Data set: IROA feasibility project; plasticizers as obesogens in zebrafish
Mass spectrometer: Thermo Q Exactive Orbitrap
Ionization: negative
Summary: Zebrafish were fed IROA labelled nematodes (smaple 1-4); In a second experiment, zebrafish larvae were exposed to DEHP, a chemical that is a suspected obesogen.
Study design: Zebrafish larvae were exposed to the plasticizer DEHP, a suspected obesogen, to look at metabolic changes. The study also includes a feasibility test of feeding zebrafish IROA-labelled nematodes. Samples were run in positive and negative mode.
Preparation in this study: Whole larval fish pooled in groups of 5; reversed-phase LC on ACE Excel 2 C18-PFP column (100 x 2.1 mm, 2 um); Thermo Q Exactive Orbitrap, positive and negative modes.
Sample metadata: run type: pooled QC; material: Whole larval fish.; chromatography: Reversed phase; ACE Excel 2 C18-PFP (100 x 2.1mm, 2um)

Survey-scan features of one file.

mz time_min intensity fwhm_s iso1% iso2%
160.842 4.47 1.5e4 5 - -
88.902 4.47 1.2e5 2 - -
127.015 4.47 2.0e4 1 - -
144.975 4.48 3.3e4 4 - -
198.894 4.48 2.8e4 10 - -
219.893 4.50 2.4e4 2 - -
314.907 4.50 1.6e4 1 - -
286.934 4.50 1.8e4 10 - -
89.076 4.50 9.8e4 2 - -
178.957 4.51 2.8e4 22 - -
130.014 4.52 2.5e4 9 - -
198.894 4.52 2.1e4 2 - -
112.989 4.52 2.2e4 2 - -
189.999 4.53 2.0e4 1 - -
290.933 4.53 1.8e4 3 - -
88.901 4.53 8.5e4 2 - -
328.907 4.54 2.9e4 14 - -
162.988 4.54 2.0e4 11 - -
246.944 4.55 3.1e4 22 - -
313.946 4.55 1.8e4 2 - -
308.930 4.55 2.4e4 1 - -
119.947 4.55 1.6e4 2 - -
128.010 4.56 1.6e4 3 - -
536.897 4.56 1.6e4 1 - -
117.114 4.56 1.5e4 1 - -
102.020 4.57 1.6e4 1 - -
230.975 4.58 1.9e4 2 - -
310.917 4.58 1.6e4 1 - -
112.989 4.59 1.9e4 2 - -
226.928 4.59 1.7e4 2 - -
186.965 4.60 1.0e5 243 - -
93.008 4.60 3.9e4 114 - -
198.894 4.60 2.7e4 5 - -
170.921 4.60 1.6e4 3 - -
274.965 4.60 1.5e4 2 - -
352.931 4.63 1.9e4 1 - -
157.979 4.63 1.8e4 5 - -
100.988 4.65 8.5e4 19 - -
131.035 4.65 1.5e4 4 - -
115.999 4.66 2.3e4 2 - -
263.939 4.66 2.3e4 2 - -
334.877 4.67 1.8e4 3 - -
229.963 4.69 2.0e4 1 - -
254.884 4.69 1.5e4 1 - -
170.941 4.71 3.9e4 285 - -
89.077 4.71 3.6e4 2 - -
298.916 4.71 2.7e4 6 - -
231.932 4.71 1.7e4 2 - -
129.976 4.71 1.5e4 2 - -
318.828 4.72 2.0e4 1 - -
144.945 4.72 1.7e4 4 - -
219.893 4.73 2.3e4 1 - -
258.971 4.73 1.8e4 1 - -
112.989 4.73 1.6e4 3 - -
116.949 4.73 1.5e4 14 - -
88.901 4.74 1.1e5 2 - -
89.011 4.76 1.3e5 3 - -
78.958 4.77 2.5e4 11 - -
140.980 4.77 1.5e4 2 - -
203.983 4.77 1.5e4 3 - -
446.899 4.77 1.8e4 4 - -
136.932 4.77 1.8e4 1 - -
212.966 4.78 1.6e4 1 - -
149.009 4.79 1.6e4 2 - -
88.901 4.79 8.6e4 1 - -
115.999 4.80 2.0e4 2 - -
102.948 4.81 1.5e4 2 - -
100.988 4.82 7.9e4 6 - -
231.978 4.83 1.8e4 2 - -
286.934 4.83 1.7e4 5 - -
89.011 4.85 1.3e5 4 - -
242.906 4.85 1.5e4 4 - -
178.984 4.86 1.2e5 240 - -
120.002 4.86 2.1e4 2 - -
302.898 4.86 2.0e4 3 - -
344.880 4.86 1.9e4 3 - -
196.941 4.86 1.6e4 4 - -
144.945 4.86 2.1e4 1 - -
160.918 4.86 1.9e4 2 - -
256.902 4.87 2.1e4 12 - -
536.897 4.88 1.8e4 2 - -
284.917 4.89 4.6e4 212 - -
112.989 4.90 2.0e4 3 - -
88.901 4.92 9.1e4 2 - -
178.884 4.92 1.5e4 3 - -
219.893 4.92 2.2e4 1 - -
198.894 4.93 2.1e4 6 - -
440.883 4.93 2.0e4 2 - -
130.014 4.94 2.1e4 12 - -
308.915 4.95 2.2e4 2 - -
203.983 4.95 1.5e4 2 - -
238.877 4.95 2.6e4 6 - -
330.922 4.95 2.1e4 4 - -
117.114 4.96 1.5e4 2 - -
116.850 4.96 1.5e4 2 - -
180.999 4.97 2.0e4 5 - -
116.035 4.97 1.5e4 1 - -
146.946 4.99 5.1e4 274 - -
224.963 4.99 3.8e4 100 - -
196.921 5.02 6.5e4 229 - -
82.971 5.02 1.7e4 3 - -
219.893 5.02 1.6e4 3 - -
157.979 5.03 2.3e4 2 - -
352.931 5.03 1.8e4 6 - -
88.901 5.03 7.1e4 2 - -
219.949 5.03 2.1e4 2 - -
168.926 5.03 1.5e4 1 - -
258.971 5.03 1.7e4 3 - -
310.917 5.04 1.7e4 3 - -
116.949 5.06 1.5e4 14 - -
88.899 5.06 1.3e5 3 - -
88.901 5.07 8.7e4 2 - -
89.077 5.07 6.2e4 3 - -
114.989 5.07 1.7e4 2 - -
286.934 5.09 2.2e4 1 - -
91.995 5.10 1.5e4 3 - -
100.988 5.10 8.3e4 20 - -
318.829 5.11 1.6e4 2 - -
219.893 5.11 2.4e4 5 - -
88.899 5.13 1.4e5 2 - -
89.077 5.13 6.9e4 1 - -
330.922 5.13 1.9e4 1 - -
334.877 5.14 2.0e4 1 - -
229.963 5.14 1.7e4 2 - -
299.859 5.15 1.8e4 2 - -
310.917 5.16 1.7e4 5 - -
212.966 5.16 1.6e4 3 - -
536.897 5.16 1.7e4 1 - -
117.114 5.17 1.8e4 1 - -
313.945 5.17 1.7e4 2 - -
258.971 5.18 1.8e4 2 - -
116.850 5.18 1.4e4 2 - -
88.902 5.18 1.2e5 1 - -
112.989 5.18 1.9e4 5 - -
102.949 5.18 1.5e4 21 - -
127.015 5.19 1.6e4 2 - -
136.932 5.21 1.7e4 1 - -
374.912 5.22 2.3e4 14 - -
196.940 5.22 1.8e4 1 - -
88.899 5.23 1.3e5 2 - -
100.988 5.24 8.6e4 14 - -
118.992 5.24 2.0e4 22 - -
198.894 5.26 2.2e4 2 - -
88.902 5.27 1.1e5 2 - -
117.115 5.27 1.5e4 1 - -
150.983 5.27 1.5e4 1 - -
434.869 5.28 1.5e4 1 - -
138.965 5.29 4.5e4 221 - -
88.899 5.30 1.3e5 5 - -
310.918 5.31 1.9e4 2 - -
170.921 5.31 2.0e4 2 - -
116.949 5.31 1.5e4 2 - -
144.945 5.33 1.7e4 3 - -
88.964 5.33 1.4e5 3 - -
310.931 5.34 2.4e4 1 - -
242.906 5.34 1.6e4 2 - -
156.962 5.34 2.6e4 19 - -
344.880 5.35 1.6e4 1 - -
89.011 5.35 1.1e5 1 - -
298.916 5.35 2.2e4 3 - -
352.931 5.36 2.0e4 2 - -
198.936 5.37 1.4e5 343 - -
244.925 5.37 1.5e4 3 - -
160.918 5.39 1.9e4 3 - -
199.937 5.39 1.6e4 2 - -
88.901 5.40 9.1e4 1 - -
180.999 5.40 2.1e4 3 - -
162.988 5.40 2.3e4 7 - -
313.945 5.40 1.6e4 3 - -
82.971 5.41 1.5e4 6 - -
308.914 5.42 1.8e4 2 - -
231.978 5.42 1.9e4 7 - -
89.011 5.42 9.8e4 1 - -
208.947 5.43 2.7e4 35 - -
302.898 5.43 1.6e4 3 - -
116.949 5.44 1.5e4 8 - -
160.918 5.45 1.7e4 3 - -
246.970 5.45 2.8e4 5 - -
89.076 5.46 1.2e5 1 - -
88.901 5.46 9.3e4 2 - -
128.959 5.47 1.8e4 2 - -
80.974 5.48 3.2e4 132 - -
128.035 5.49 1.5e4 4 - -
256.955 5.50 5.0e4 218 - -
536.897 5.50 2.0e4 3 - -
118.987 5.52 5.3e4 209 - -
172.970 5.52 4.0e4 206 - -
136.932 5.52 1.5e4 2 - -
299.859 5.52 1.5e4 3 - -
100.988 5.52 8.3e4 23 - -
198.894 5.53 2.7e4 1 - -
112.989 5.53 1.8e4 3 - -
157.979 5.55 1.9e4 6 - -
117.115 5.55 1.9e4 2 - -
318.829 5.55 1.5e4 1 - -
88.902 5.55 1.0e5 2 - -
229.963 5.56 1.8e4 4 - -
258.971 5.56 1.6e4 6 - -
102.949 5.56 1.6e4 6 - -
344.880 5.57 1.5e4 1 - -
256.902 5.58 2.0e4 5 - -
440.886 5.59 1.6e4 2 - -
219.893 5.60 1.7e4 4 - -
308.930 5.60 2.0e4 1 - -
160.918 5.60 1.6e4 3 - -
82.971 5.61 1.5e4 2 - -
117.017 5.61 1.6e4 4 - -
89.010 5.62 1.4e5 2 - -
88.901 5.63 6.2e4 1 - -
198.894 5.64 2.5e4 3 - -
330.922 5.64 2.0e4 6 - -
88.901 5.65 7.2e4 3 - -
88.899 5.65 1.3e5 3 - -
230.975 5.65 2.2e4 2 - -
89.077 5.66 4.1e4 2 - -
154.974 5.66 1.5e4 5 - -
196.941 5.66 1.8e4 3 - -
231.978 5.66 1.7e4 4 - -
229.963 5.68 1.9e4 3 - -
211.056 5.70 1.8e4 2 - -
120.002 5.70 2.1e4 10 - -
238.877 5.70 2.0e4 4 - -
536.897 5.71 1.6e4 2 - -
88.901 5.71 9.0e4 2 - -
144.945 5.71 1.6e4 6 - -
302.899 5.73 1.9e4 1 - -
129.976 5.74 1.5e4 3 - -
88.965 5.75 1.3e5 5 - -
446.900 5.76 1.8e4 1 - -
88.899 5.77 1.4e5 2 - -
112.989 5.77 1.8e4 2 - -
219.893 5.78 3.0e4 2 - -
100.985 5.78 2.2e4 3 - -
148.943 5.78 1.8e4 3 - -
196.941 5.78 1.8e4 2 - -
92.025 5.78 3.2e4 5 - -
263.939 5.81 1.5e4 1 - -
219.893 5.81 2.3e4 2 - -
112.989 5.82 2.0e4 1 - -
184.970 5.83 2.7e4 49 - -
189.999 5.83 2.8e4 35 - -
88.965 5.84 1.4e5 16 - -
100.988 5.85 5.6e4 2 - -
88.899 5.86 1.1e5 3 - -
88.901 5.88 1.2e5 2 - -
440.887 5.88 1.7e4 4 - -
305.941 5.89 1.9e4 2 - -
231.931 5.89 1.9e4 3 - -
259.876 5.89 3.0e4 4 - -
92.025 5.90 5.3e4 7 - -
100.988 5.90 5.3e4 7 - -
143.010 5.91 1.6e4 2 - -
92.025 5.93 5.7e4 2 - -
73.996 5.95 1.5e4 6 - -
149.009 5.97 5.7e4 47 - -
89.010 5.97 1.3e5 10 - -
100.988 5.98 4.4e4 2 - -
88.899 5.98 1.2e5 2 - -
230.975 5.99 1.6e4 1 - -
201.015 5.99 4.7e4 41 - -
302.899 5.99 1.9e4 4 - -
88.902 6.00 8.5e4 1 - -
176.020 6.01 1.5e4 7 - -
100.988 6.01 4.7e4 2 - -
374.913 6.01 1.9e4 3 - -
536.897 6.01 1.5e4 2 - -
144.945 6.01 1.5e4 1 - -
103.999 6.02 2.5e4 12 - -
174.004 6.02 3.2e4 36 - -
158.009 6.03 4.5e4 47 - -
148.025 6.03 1.3e5 57 - -
219.893 6.03 2.1e4 2 - -
115.999 6.04 5.9e4 57 - -
127.999 6.04 3.9e4 41 - -
155.010 6.04 4.1e4 48 - -
100.988 6.05 4.4e4 1 - -
131.018 6.05 1.8e4 4 - -
92.025 6.05 8.4e4 7 - -
134.009 6.05 2.1e4 25 - -
112.989 6.06 2.6e4 3 - -
197.940 6.07 1.7e4 3 - -
100.988 6.08 3.9e4 2 - -
231.025 6.08 3.4e4 45 - -
226.047 6.08 1.7e4 2 - -
92.025 6.08 8.6e4 1 - -
88.965 6.09 1.0e5 4 - -
92.007 6.09 7.5e4 93 - -
191.020 6.09 2.2e4 21 - -
211.981 6.10 4.2e4 53 - -
100.988 6.10 4.0e4 2 - -
128.959 6.10 1.5e4 7 - -
92.025 6.11 8.4e4 3 - -
99.019 6.11 8.1e4 13 - -
185.020 6.11 2.5e4 35 - -
137.981 6.12 2.3e4 55 - -
204.015 6.12 1.8e4 3 - -
89.075 6.13 1.4e5 2 - -
88.901 6.13 7.3e4 1 - -
73.996 6.16 1.6e4 5 - -
92.025 6.17 9.6e4 2 - -
312.895 6.18 1.5e4 2 - -
198.894 6.18 1.9e4 2 - -
88.965 6.18 1.0e5 7 - -
92.025 6.18 9.4e4 1 - -
88.901 6.19 6.4e4 1 - -
92.025 6.20 9.6e4 1 - -
128.010 6.20 1.6e4 23 - -
238.877 6.21 2.0e4 3 - -
204.014 6.21 1.8e4 10 - -
162.040 6.22 1.8e4 4 - -
146.010 6.22 6.5e4 53 - -
112.989 6.22 2.8e4 2 - -
310.931 6.23 3.1e4 23 - -
88.899 6.24 8.7e4 1 - -
114.990 6.24 2.1e4 11 - -
104.035 6.24 1.9e4 3 - -
154.026 6.24 1.5e4 2 - -
118.015 6.24 1.3e5 89 - -
92.025 6.24 1.2e5 3 - -
75.008 6.24 1.2e5 94 - -
132.030 6.26 1.1e5 83 4 -
231.956 6.26 2.6e4 38 - -
187.035 6.26 6.2e4 58 - -
112.989 6.26 2.6e4 2 - -
261.951 6.26 2.0e4 29 - -
233.062 6.27 2.0e4 3 - -
215.031 6.28 2.6e4 47 - -
272.052 6.28 1.9e4 6 - -
138.031 6.28 1.1e5 87 - -
97.004 6.28 5.2e4 10 - -
379.122 6.28 4.5e4 2 - -
153.065 6.28 2.8e4 3 - -
316.022 6.28 2.1e4 3 - -
203.031 6.28 1.6e4 8 - -
169.088 6.28 1.0e5 3 - -
282.069 6.28 3.9e4 3 - -
344.039 6.28 2.7e4 3 - -
221.941 6.28 2.5e4 6 - -
276.049 6.28 1.9e4 3 - -
237.075 6.28 1.8e4 3 - -
389.150 6.28 1.6e4 2 - -
294.029 6.29 6.0e4 3 17 -
368.036 6.29 3.5e4 3 - -
222.936 6.29 2.2e4 4 - -
86.007 6.29 1.8e4 12 - -
239.042 6.29 1.6e4 2 - -
228.051 6.29 3.2e4 3 - -
89.075 6.30 1.0e5 3 - -
142.015 6.30 5.6e4 63 - -
133.014 6.30 5.0e4 75 - -
306.066 6.30 4.6e4 3 - -
362.017 6.30 1.8e4 2 - -
324.028 6.30 1.7e4 3 - -
88.901 6.30 5.9e4 5 - -
100.988 6.31 3.2e4 19 - -
89.010 6.31 8.4e4 4 - -
89.076 6.31 6.2e4 1 - -
115.015 6.31 4.2e4 88 - -
101.007 6.31 3.6e4 62 - -
112.004 6.31 1.3e5 56 - -
102.019 6.31 9.5e4 29 - -
112.015 6.31 1.9e4 3 - -
258.037 6.32 1.5e4 2 - -
298.916 6.32 1.6e4 2 - -
143.009 6.32 1.6e4 5 - -
199.981 6.33 4.3e4 81 - -
219.893 6.33 1.9e4 3 - -
92.025 6.34 1.2e5 6 7 -
286.934 6.34 1.7e4 14 - -
140.980 6.36 1.7e4 6 - -
92.025 6.37 1.1e5 1 - -
200.934 6.37 1.7e4 5 - -
89.075 6.38 1.2e5 2 - -
88.899 6.38 6.5e4 2 - -
91.093 6.38 1.5e4 2 - -
88.965 6.38 8.8e4 9 - -
212.031 6.38 1.5e4 2 - -
88.901 6.38 8.0e4 2 - -
169.026 6.38 6.8e4 60 - -
308.915 6.39 1.9e4 6 - -
160.025 6.40 3.4e4 53 - -
139.015 6.40 6.7e4 66 - -
92.025 6.41 1.1e5 2 5 -
175.036 6.42 1.7e4 17 - -
144.030 6.43 6.9e4 74 - -
305.941 6.43 2.3e4 57 - -
200.934 6.44 1.6e4 2 - -
88.899 6.46 7.3e4 3 - -
217.962 6.46 2.4e4 23 - -
89.075 6.46 9.9e4 3 - -
88.902 6.47 5.4e4 4 - -
92.025 6.47 1.2e5 6 - -
89.010 6.48 7.6e4 7 - -
142.026 6.48 1.5e4 2 - -
96.009 6.48 7.3e4 77 - -
242.042 6.48 3.7e4 56 - -
196.036 6.48 1.8e4 50 - -
162.040 6.50 1.6e4 23 - -
127.998 6.50 2.0e4 5 - -
212.067 6.50 1.5e4 8 - -
